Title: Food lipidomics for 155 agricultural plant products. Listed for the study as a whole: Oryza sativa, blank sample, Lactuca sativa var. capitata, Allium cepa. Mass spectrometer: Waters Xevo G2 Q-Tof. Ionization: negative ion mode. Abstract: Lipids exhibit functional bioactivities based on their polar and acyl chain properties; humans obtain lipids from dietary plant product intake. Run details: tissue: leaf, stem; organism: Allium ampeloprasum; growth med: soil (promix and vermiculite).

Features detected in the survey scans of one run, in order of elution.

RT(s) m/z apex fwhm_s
6 210.949 8.2e2 5
10 255.823 1.0e3 1
14 146.967 1.5e3 2
14 280.847 1.9e3 2
14 278.849 1.4e3 1
14 162.941 8.5e2 4
14 382.856 2.5e3 2
15 355.104 3.2e3 4
15 136.973 1.8e3 6
15 380.853 1.6e3 2
15 827.212 1.2e3 3
15 609.149 9.9e2 4
15 341.111 6.2e3 4
15 161.048 8.6e2 4
16 787.455 2.7e3 4
16 128.959 1.1e3 2
16 120.997 8.6e2 4
16 433.207 1.5e3 3
16 113.024 1.2e3 4
16 179.056 2.6e3 4
16 112.988 1.6e3 4
17 829.462 1.9e3 9
17 173.009 4.2e3 4
17 142.998 2.3e3 4
17 431.195 9.8e2 5
17 162.938 9.0e2 1
18 245.012 1.0e3 6
18 174.017 2.3e3 4
18 175.025 1.2e3 4
18 422.878 8.9e2 2
19 830.467 9.5e2 4
19 280.852 8.7e2 2
19 447.101 1.0e3 3
19 247.034 9.0e2 2
19 787.452 1.9e3 3
20 100.933 9.4e2 3
20 249.006 1.1e3 2
22 178.845 8.8e2 3
23 109.041 9.3e2 1
23 178.842 8.6e2 5
23 219.845 8.9e2 2
23 210.951 9.4e2 5
25 190.929 1.6e3 2
25 146.939 2.4e3 2
25 206.973 1.6e3 4
25 336.861 1.0e3 2
25 180.902 8.5e2 3
25 161.010 2.4e3 7
25 127.022 2.1e3 6
25 102.948 1.7e3 2
25 429.093 1.2e3 4
26 178.978 1.2e3 4
26 317.004 8.3e2 3
28 109.042 8.5e2 1
31 313.072 1.5e3 6
33 221.841 1.0e3 7
35 219.846 1.7e3 18
36 178.842 2.4e3 21
36 210.950 1.0e3 7
37 178.843 1.7e3 3
37 221.844 7.9e2 3
38 180.842 9.8e2 6
40 221.842 1.0e3 2
41 293.179 8.9e2 1
44 221.843 9.9e2 4
50 100.933 8.5e2 2
52 221.841 8.4e2 3
52 210.948 1.1e3 4
53 219.845 1.6e3 10
57 219.844 1.1e3 3
58 219.846 1.2e3 8
58 1093.506 1.1e3 5
61 1095.523 1.2e3 7
66 210.950 9.7e2 4
70 100.934 8.8e2 3
72 176.844 1.4e3 4
74 219.846 1.4e3 15
74 221.844 1.0e3 16
74 178.842 2.3e3 11
78 1077.512 1.7e3 6
78 180.840 1.1e3 12
78 562.325 9.5e2 2
80 474.261 1.0e3 5
80 100.934 9.4e2 8
82 1080.533 7.8e2 1
83 1079.528 1.0e3 6
85 221.844 1.1e3 5
86 219.847 1.6e3 7
88 176.844 1.7e3 17
88 109.041 1.0e3 2
90 257.816 7.9e2 2
91 559.313 1.2e3 6
91 100.934 9.0e2 8
92 325.185 1.2e3 4
93 221.843 8.9e2 4
93 197.810 8.8e2 3
95 564.333 2.2e3 6
96 221.840 8.7e2 2
97 476.280 7.7e3 5
98 180.840 1.2e3 17
